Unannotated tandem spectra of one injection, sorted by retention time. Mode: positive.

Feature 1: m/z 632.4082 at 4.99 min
BIG PEAKS: 355.260	373.271	431.273 | MID-SIZE PEAKS: 337.248	356.265	374.274	432.275	465.250 | SMALL PEAKS: 392.285	483.264

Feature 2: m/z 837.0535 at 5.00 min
BIG PEAKS: 431.274 | MID-SIZE PEAKS: 373.271	426.318	432.278 | SMALL PEAKS: 355.261	391.282	429.257	449.285	632.413	632.912

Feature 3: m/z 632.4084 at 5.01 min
BIG PEAKS: 355.260	373.273	431.276 | MID-SIZE PEAKS: 159.115	356.262	374.274	391.284	432.277	632.400 | SMALL PEAKS: 375.270

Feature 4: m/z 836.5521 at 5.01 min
BIG PEAKS: 431.275 | MID-SIZE PEAKS: 355.260	373.273	426.319	429.259	432.280 | SMALL PEAKS: 374.275	391.279	427.327	449.286

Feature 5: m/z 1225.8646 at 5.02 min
BIG PEAKS: 373.271 | MID-SIZE PEAKS: 355.260	374.276	391.281	409.290	817.586	818.586 | SMALL PEAKS: 356.264	392.284	407.276

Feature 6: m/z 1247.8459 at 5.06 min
BIG PEAKS: 431.275 | MID-SIZE PEAKS: 432.279	839.563	840.567 | SMALL PEAKS: 373.271	429.262	433.273	841.571

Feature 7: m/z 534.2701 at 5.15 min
BIG PEAKS: 447.240	465.249 | MID-SIZE PEAKS: 411.216	429.228	448.245	466.255	483.259	532.357 | SMALL PEAKS: 236.151	493.243

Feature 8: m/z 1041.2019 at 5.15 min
BIG PEAKS: 632.409	632.910	837.059 | MID-SIZE PEAKS: 373.271	391.282	431.275	633.416	836.557	837.559	838.061

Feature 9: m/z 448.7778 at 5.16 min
BIG PEAKS: 355.260	447.240 | MID-SIZE PEAKS: 159.119	356.262	373.270	429.228 | SMALL PEAKS: 161.134	195.141	337.250	446.273

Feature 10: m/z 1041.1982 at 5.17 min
BIG PEAKS: 632.411	632.914	836.554	837.061 | MID-SIZE PEAKS: 373.272	391.281	633.418	633.921	837.566	838.062

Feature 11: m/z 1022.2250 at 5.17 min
BIG PEAKS: 373.272	391.281	817.581 | MID-SIZE PEAKS: 374.277	392.286	818.583 | SMALL PEAKS: 355.263	356.262	393.290	819.584

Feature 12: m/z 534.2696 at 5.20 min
BIG PEAKS: 447.240	465.251 | MID-SIZE PEAKS: 429.227	448.239	466.251	483.261 | SMALL PEAKS: 411.217	484.267	511.260	531.366

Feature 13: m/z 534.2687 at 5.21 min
BIG PEAKS: 447.240	465.251 | MID-SIZE PEAKS: 429.232	448.238	466.252	483.264	511.262 | SMALL PEAKS: 411.218	449.240	484.268

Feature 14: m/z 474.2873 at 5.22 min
BIG PEAKS: 431.275 | MID-SIZE PEAKS: 432.277	447.235 | SMALL PEAKS: 355.256	356.260	429.233	433.284	449.283	465.253	471.308

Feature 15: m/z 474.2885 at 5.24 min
BIG PEAKS: 431.275 | MID-SIZE PEAKS: 432.280	433.279	472.317 | SMALL PEAKS: 145.104	175.111	293.208	356.263	465.257	471.309

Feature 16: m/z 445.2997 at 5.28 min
BIG PEAKS: 445.301 | MID-SIZE PEAKS: 109.107	153.100	181.093 | SMALL PEAKS: 133.107	177.056	199.150	411.215	427.246	428.261

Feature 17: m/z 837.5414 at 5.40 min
BIG PEAKS: 431.275 | MID-SIZE PEAKS: 355.260	373.270	429.260	432.279 | SMALL PEAKS: 374.274	430.262	433.277	447.260	449.282

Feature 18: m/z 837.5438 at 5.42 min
BIG PEAKS: 431.276 | MID-SIZE PEAKS: 429.255	430.260	432.272	449.294 | SMALL PEAKS: 127.038	133.104	177.050	355.258	373.272

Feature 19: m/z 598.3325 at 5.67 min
BIG PEAKS: 162.057	180.103	190.051	208.060 | MID-SIZE PEAKS: 163.059	181.104	209.065 | SMALL PEAKS: 191.054	337.252	457.250

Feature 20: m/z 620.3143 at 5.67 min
BIG PEAKS: 230.042	540.004 | MID-SIZE PEAKS: 148.004	313.147	455.988	475.992	477.985	520.265	558.014	620.323

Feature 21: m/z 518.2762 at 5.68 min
BIG PEAKS: 431.245	449.254 | MID-SIZE PEAKS: 225.110	413.233	414.233	432.242	450.258	465.255	467.266	515.332

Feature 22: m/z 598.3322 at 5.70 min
BIG PEAKS: 162.056	208.060 | MID-SIZE PEAKS: 180.102	190.049	209.068	337.248	462.262	463.268 | SMALL PEAKS: 147.121	191.054

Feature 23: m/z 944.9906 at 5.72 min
BIG PEAKS: 327.161	944.983 | MID-SIZE PEAKS: 86.096	175.039	177.059	227.181	411.296	431.274	466.257	529.355

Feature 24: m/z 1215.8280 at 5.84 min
BIG PEAKS: 823.538 | MID-SIZE PEAKS: 415.270	824.545	825.546 | SMALL PEAKS: 186.062	337.236	373.267	793.309	821.478	822.536

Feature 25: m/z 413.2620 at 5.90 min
BIG PEAKS: 413.263 | MID-SIZE PEAKS: 133.106	215.177 | SMALL PEAKS: 105.073	106.073	119.090	135.118	145.103	149.138	310.909

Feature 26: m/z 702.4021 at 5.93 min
BIG PEAKS: 184.074	333.179 | MID-SIZE PEAKS: 334.188	644.015 | SMALL PEAKS: 184.043	229.151	243.146	287.178	446.283	475.258

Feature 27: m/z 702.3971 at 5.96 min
BIG PEAKS: 184.075 | MID-SIZE PEAKS: 333.182	335.183 | SMALL PEAKS: 110.075	149.075	185.076	287.169	294.061	299.134	532.216

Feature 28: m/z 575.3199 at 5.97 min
BIG PEAKS: 271.178 | MID-SIZE PEAKS: 116.074	172.116	229.154	272.183	299.175	319.183 | SMALL PEAKS: 276.145	412.252	536.224

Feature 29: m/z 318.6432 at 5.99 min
BIG PEAKS: 282.027 | MID-SIZE PEAKS: 105.074	133.105	165.093	199.150	227.179	246.005	256.048	264.011	300.038

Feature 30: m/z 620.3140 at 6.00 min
BIG PEAKS: 230.042 | MID-SIZE PEAKS: 413.265	620.319 | SMALL PEAKS: 148.006	208.061	231.042	431.275	484.253	502.259	539.997

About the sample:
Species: Mus musculus
Instrument: maXis 4G
Preparation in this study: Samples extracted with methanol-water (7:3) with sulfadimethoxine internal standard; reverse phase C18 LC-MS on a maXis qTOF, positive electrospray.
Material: feces
Extract: methanol-water (7:3)
Treatment: PLT bile acid gavage
Project: Bile acids gavage experiment
Keywords: bile acids, mice
